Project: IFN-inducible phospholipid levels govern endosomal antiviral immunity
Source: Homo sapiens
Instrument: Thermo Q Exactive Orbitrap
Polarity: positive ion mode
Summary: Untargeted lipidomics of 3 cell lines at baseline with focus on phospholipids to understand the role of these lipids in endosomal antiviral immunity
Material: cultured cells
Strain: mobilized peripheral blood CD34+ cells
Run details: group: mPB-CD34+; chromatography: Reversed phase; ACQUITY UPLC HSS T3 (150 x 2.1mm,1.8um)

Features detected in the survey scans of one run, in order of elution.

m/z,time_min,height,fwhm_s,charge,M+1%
211.1694,6.59,8.4e3,47,-,-
223.1541,6.59,8.4e3,20,-,-
362.9571,6.59,8.3e3,16,-,-
855.5863,6.59,8.2e3,15,-,-
474.2684,6.59,7.4e3,30,-,-
335.2943,6.59,6.2e3,6,-,-
232.1448,6.59,6.1e3,5,-,-
372.3473,6.62,5.9e4,15,1,24
589.3276,6.62,1.3e4,8,-,-
674.4836,6.62,9.5e3,4,-,-
532.9397,6.62,7.1e3,7,-,-
365.2665,6.62,6.5e3,6,-,-
399.3082,6.62,3.0e4,11,-,-
464.4311,6.62,1.4e4,13,-,-
295.2266,6.62,8.1e3,5,-,-
615.4873,6.62,7.9e3,15,-,-
343.2956,6.62,7.1e3,12,-,-
394.3529,6.65,8.6e4,12,1,26
132.1332,6.65,3.2e4,22,-,-
377.3263,6.65,2.6e4,14,1,30
141.1328,6.65,2.0e4,33,-,-
689.4921,6.65,1.7e4,5,2,83
156.0788,6.65,9.0e3,13,-,-
432.3321,6.65,8.1e3,6,-,-
435.3794,6.65,7.9e4,12,1,29
541.4692,6.65,1.1e4,6,-,-
384.3344,6.65,9.6e3,22,-,-
222.2199,6.65,8.4e3,16,-,-
344.9846,6.65,8.3e3,35,-,-
132.1543,6.65,7.8e3,6,-,-
302.9049,6.65,7.6e3,13,-,-
258.2793,6.68,1.0e5,70,-,-
667.4789,6.68,2.8e4,4,2,92
462.3624,6.68,8.0e3,8,-,-
225.1850,6.68,8.0e3,63,-,-
594.4131,6.68,7.6e3,5,-,-
254.9828,6.68,6.7e3,13,-,-
286.2490,6.68,6.6e3,13,-,-
211.1331,6.68,6.2e3,7,-,-
171.1380,6.69,1.5e4,524,-,-
253.2162,6.69,1.1e4,435,-,-
392.2876,6.69,9.1e3,47,-,-
838.5586,6.69,8.4e3,22,-,-
204.0524,6.69,7.2e3,46,-,-
297.2791,6.69,6.7e3,11,-,-
237.2216,6.69,6.3e3,7,-,-
420.3319,6.71,3.8e4,87,-,-
399.3261,6.71,1.7e4,11,-,-
137.1075,6.71,8.7e3,387,-,-
185.0823,6.71,8.2e3,31,-,-
239.9777,6.71,8.1e3,5,-,-
262.1501,6.71,6.0e3,11,-,-
461.3585,6.72,3.3e4,13,-,-
515.0077,6.72,8.9e3,29,-,-
188.1435,6.72,8.1e3,33,-,-
285.2424,6.72,7.3e3,35,-,-
241.1796,6.72,7.0e3,4,-,-
177.1387,6.72,6.7e3,27,-,-
185.1924,6.72,6.6e3,8,-,-
375.3945,6.74,2.6e4,73,-,-
645.4658,6.74,2.5e4,6,2,63
438.2980,6.74,2.1e4,4,-,-
504.3904,6.74,1.5e4,7,-,-
196.1811,6.74,7.7e3,18,-,-
191.1544,6.75,1.2e4,446,-,-
421.3353,6.75,1.1e4,15,-,-
545.4024,6.75,8.6e3,4,-,-
561.3769,6.75,8.5e3,6,-,-
129.1105,6.75,6.6e3,5,-,-
623.4526,6.77,2.6e4,4,2,72
350.3265,6.77,1.9e4,13,-,-
676.4548,6.77,1.7e4,12,-,-
280.2636,6.77,1.0e4,18,-,-
299.2582,6.77,9.6e3,52,-,-
166.1228,6.77,6.8e3,11,-,-
391.3530,6.78,3.8e4,11,1,27
417.3365,6.78,2.9e4,10,-,-
788.5436,6.78,2.0e4,122,-,-
435.3473,6.78,1.3e4,6,-,-
457.3287,6.78,1.2e4,5,-,-
225.2325,6.78,1.2e4,56,-,-
151.0967,6.78,1.1e4,28,-,-
389.4102,6.78,7.5e3,11,-,-
186.1853,6.78,7.4e3,11,-,-
333.3001,6.78,7.3e3,11,-,-
288.2534,6.78,7.2e3,8,-,-
259.2826,6.80,1.9e4,57,-,-
155.1628,6.80,1.0e4,31,-,-
814.5579,6.80,9.6e3,6,-,-
601.4397,6.81,2.6e4,6,2,78
762.5275,6.81,1.1e4,102,-,-
340.3939,6.81,7.7e3,17,-,-
157.0973,6.81,7.3e3,11,-,-
416.3732,6.81,6.8e3,11,-,-
688.4987,6.83,3.3e4,5,1,47
141.0916,6.83,9.2e3,15,-,-
398.3629,6.84,3.3e4,22,1,22
501.3761,6.84,2.9e4,9,-,-
818.6199,6.84,2.0e4,4,-,-
361.3786,6.84,1.8e4,94,-,-
374.3031,6.84,9.5e3,11,-,-
192.1385,6.84,6.4e3,6,-,-
579.4267,6.86,2.8e4,5,2,82
537.4477,6.86,1.4e4,13,-,-
220.9711,6.86,1.2e4,305,-,-
517.3502,6.86,1.1e4,13,-,-
150.0267,6.86,6.9e3,10,-,-
167.0341,6.86,6.0e3,6,-,-
416.3484,6.87,2.0e4,11,-,-
198.1985,6.87,1.1e4,56,-,-
169.1774,6.87,8.8e3,22,-,-
155.1005,6.87,7.5e3,17,-,-
129.1105,6.87,7.2e3,4,-,-
125.0712,6.87,7.0e3,6,-,-
283.2267,6.87,6.5e3,9,-,-
428.3721,6.89,8.6e3,6,-,-
249.2431,6.89,8.4e3,18,-,-
181.0332,6.89,7.7e3,9,-,-
132.1468,6.89,6.9e3,9,-,-
185.2013,6.89,6.9e3,11,-,-
140.9914,6.89,6.0e3,5,-,-
311.2948,6.90,6.3e3,5,-,-
557.4137,6.92,2.5e4,5,2,79
774.5933,6.92,2.4e4,5,-,-
155.1069,6.92,8.3e3,33,-,-
311.2569,6.92,8.0e3,13,-,-
263.2371,6.92,7.3e3,20,-,-
213.1853,6.92,6.7e3,8,-,-
142.0863,6.92,6.0e3,9,-,-
213.1486,6.93,8.5e3,24,-,-
225.1486,6.93,7.8e3,40,-,-
216.0531,6.93,6.9e3,6,-,-
244.1910,6.95,7.1e3,22,-,-
644.9325,6.95,7.0e3,11,-,-
466.9106,6.95,6.4e3,11,-,-
360.3624,6.96,1.1e5,13,1,28
654.3319,6.96,7.2e4,4,-,-
457.3500,6.96,6.4e4,9,-,-
493.4212,6.96,5.3e4,7,1,25
637.3052,6.96,4.6e4,2,-,-
284.3312,6.96,3.4e4,43,-,-
535.4004,6.96,3.3e4,4,2,34
338.3417,6.96,8.6e3,7,-,-
476.3066,6.96,7.9e3,31,-,-
155.2082,6.96,7.8e3,48,-,-
185.1923,6.96,6.1e3,5,-,-
730.5674,6.98,3.7e4,4,1,42
518.4052,6.98,2.0e4,9,-,-
171.1323,6.98,8.5e3,63,-,-
141.1853,6.98,6.7e3,24,-,-
129.1105,6.98,6.2e3,5,-,-
141.1336,6.99,1.8e4,13,-,-
789.5456,6.99,9.9e3,31,-,-
473.3239,6.99,9.9e3,7,-,-
185.1286,6.99,6.3e3,4,-,-
177.1387,6.99,6.3e3,9,-,-
300.2897,7.01,3.5e4,7,-,-
513.3877,7.01,2.0e4,4,-,-
522.4731,7.01,1.4e4,13,-,-
1008.7389,7.01,1.1e4,6,-,-
187.1442,7.01,1.0e4,334,-,-
254.9827,7.01,6.5e3,9,-,-
427.3892,7.02,1.5e4,8,-,-
249.2429,7.02,8.2e3,9,-,-
197.2107,7.04,9.1e3,13,-,-
686.5413,7.05,4.9e4,5,1,33
301.2116,7.05,1.7e4,4,-,-
478.1710,7.05,1.4e4,4,-,-
488.3246,7.05,1.2e4,5,-,-
446.2367,7.05,1.1e4,97,-,-
626.4839,7.05,9.4e3,4,-,-
425.2872,7.05,9.3e3,11,-,-
238.2278,7.05,8.3e3,38,-,-
196.1811,7.05,7.4e3,9,-,-
185.1730,7.05,6.6e3,13,-,-
403.3054,7.05,6.2e3,5,-,-
183.1941,7.05,6.0e3,5,-,-
524.3717,7.07,6.0e4,4,1,25
964.7135,7.07,1.5e4,4,-,-
491.3736,7.07,1.3e4,6,-,-
430.2712,7.07,1.1e4,4,-,-
365.1053,7.07,6.7e3,9,-,-
306.2041,7.07,6.2e3,5,-,-
141.1328,7.08,1.9e4,21,-,-
297.2790,7.08,1.0e4,13,-,-
514.3943,7.08,7.6e3,11,-,-
285.3344,7.08,7.3e3,18,-,-
151.1232,7.08,6.9e3,34,-,-
449.3950,7.10,6.7e4,13,1,25
413.3238,7.10,3.5e4,8,-,-
391.3417,7.10,2.8e4,13,-,-
478.4469,7.10,1.9e4,8,-,-
330.3366,7.10,1.7e4,13,-,-
174.1279,7.10,1.1e4,458,-,-
214.2530,7.10,9.6e3,33,-,-
548.9133,7.10,7.9e3,11,-,-
166.1228,7.10,6.4e3,16,-,-
181.1224,7.10,6.3e3,9,-,-
408.3684,7.11,9.6e4,11,1,21
416.3483,7.11,4.4e4,7,1,28
